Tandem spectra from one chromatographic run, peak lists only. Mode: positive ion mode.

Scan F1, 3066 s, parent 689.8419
290.2839 100
547.4720 77
227.2004 76
255.2317 67
175.1329 58
184.0733 57
278.2839 52
548.4754 41
157.1223 23
233.1744 23
237.2212 22
291.2870 19
149.0233 15
283.2626 15
280.2632 12
199.1692 12
549.4784 11
304.2993 11

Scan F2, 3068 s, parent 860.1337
175.1331 100
149.0234 100
184.0734 97
119.0858 78
133.0861 70
299.0616 68
307.2628 66
157.1224 54
225.0427 47
227.2006 45
233.1746 39
167.0557 32
359.0281 28
278.2836 27
121.1016 22
223.0635 22
123.1171 21
355.0696 20

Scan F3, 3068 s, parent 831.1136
117.0914 100
115.0758 91
227.2006 85
149.0235 71
175.1330 64
307.2630 46
184.0735 33
157.1225 31
133.0861 29
233.1747 28
135.0807 25
119.0859 24
299.0615 19
225.0429 14
278.2846 12
167.0342 11
121.1015 11
228.2042 11

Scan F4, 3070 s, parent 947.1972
227.2004 100
149.0233 96
309.2784 89
184.0732 56
299.0615 46
175.1330 39
133.0860 37
409.0237 31
307.2629 31
225.0426 30
945.6798 27
237.0101 27
359.0287 20
157.1221 19
167.0555 18
669.2892 16
285.0090 16
239.0932 15

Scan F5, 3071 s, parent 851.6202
255.2318 100
256.2350 15
299.0616 11
359.0282 10
285.0094 10
355.0698 10
354.3729 6
149.0235 5
225.0427 4
175.1331 4
360.0286 4
184.0734 4
356.0701 4
167.0555 4
227.2004 4
286.0099 3
300.0623 3
223.0634 3

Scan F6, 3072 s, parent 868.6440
175.1331 100
227.2005 80
149.0234 69
255.2319 58
184.0735 57
133.0861 52
307.2630 47
157.1223 44
299.0615 41
233.1746 37
225.0428 28
283.2632 27
251.0462 18
359.0295 17
123.1171 16
173.0598 15
167.0555 15
135.0808 15

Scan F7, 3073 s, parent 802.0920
149.0234 100
413.2660 62
150.0267 29
301.1407 22
117.0913 17
167.0339 14
115.0757 14
150.1125 12
414.2697 8
175.1333 7
299.0615 7
184.0735 6
113.0600 5
119.0858 5
189.0159 5
157.1224 4
151.0283 4
227.2009 4

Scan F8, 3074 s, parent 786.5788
227.2004 100
307.2629 63
175.1329 55
184.0733 45
233.1746 27
394.3009 24
393.2973 21
225.0427 18
299.0615 18
223.0634 17
359.0278 13
414.2706 11
413.2672 10
669.3124 9
285.0089 8
355.0690 7
309.2789 7
264.0657 7

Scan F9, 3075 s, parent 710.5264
233.1746 100
537.4871 74
227.2004 64
307.2629 56
693.6135 54
223.0636 40
538.4892 37
278.2842 29
694.6187 26
225.0428 25
299.0616 25
291.2165 24
359.0284 23
691.5982 21
548.3520 19
355.0699 18
264.0651 17
533.3665 17

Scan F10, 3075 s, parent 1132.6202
184.0735 100
212.1031 61
258.1082 46
487.2148 38
340.1616 33
259.0914 30
299.0617 30
225.0426 24
243.1086 24
259.1686 24
474.3187 20
316.1660 20
355.1241 18
276.1185 18
334.1756 18
359.0286 17
390.1620 16
370.2101 16

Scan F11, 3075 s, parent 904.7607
149.0233 100
227.2004 30
309.2785 19
71.0863 14
167.0339 14
150.0266 8
95.0861 4
89.0603 4
228.2038 3
81.0705 3
310.2819 3
113.0600 3
109.1015 3
83.0862 2
87.0446 2
117.0914 2
69.0706 2
97.1016 2

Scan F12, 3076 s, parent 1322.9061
119.0858 100
184.0734 17
120.0891 10
113.0600 7
95.0860 5
278.2835 5
109.1015 4
135.0804 3
290.2842 3
133.0651 3
133.0859 2
129.0547 2
264.2685 2
117.0701 2
105.0341 2
111.0443 2
107.0858 2
123.1170 2

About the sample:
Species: Theonella swinhoei
MS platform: Q Exactive
Study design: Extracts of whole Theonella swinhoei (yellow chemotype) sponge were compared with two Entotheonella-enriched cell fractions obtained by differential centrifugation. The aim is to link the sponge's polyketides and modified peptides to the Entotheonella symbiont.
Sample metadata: strain: yellow chemotype
Project: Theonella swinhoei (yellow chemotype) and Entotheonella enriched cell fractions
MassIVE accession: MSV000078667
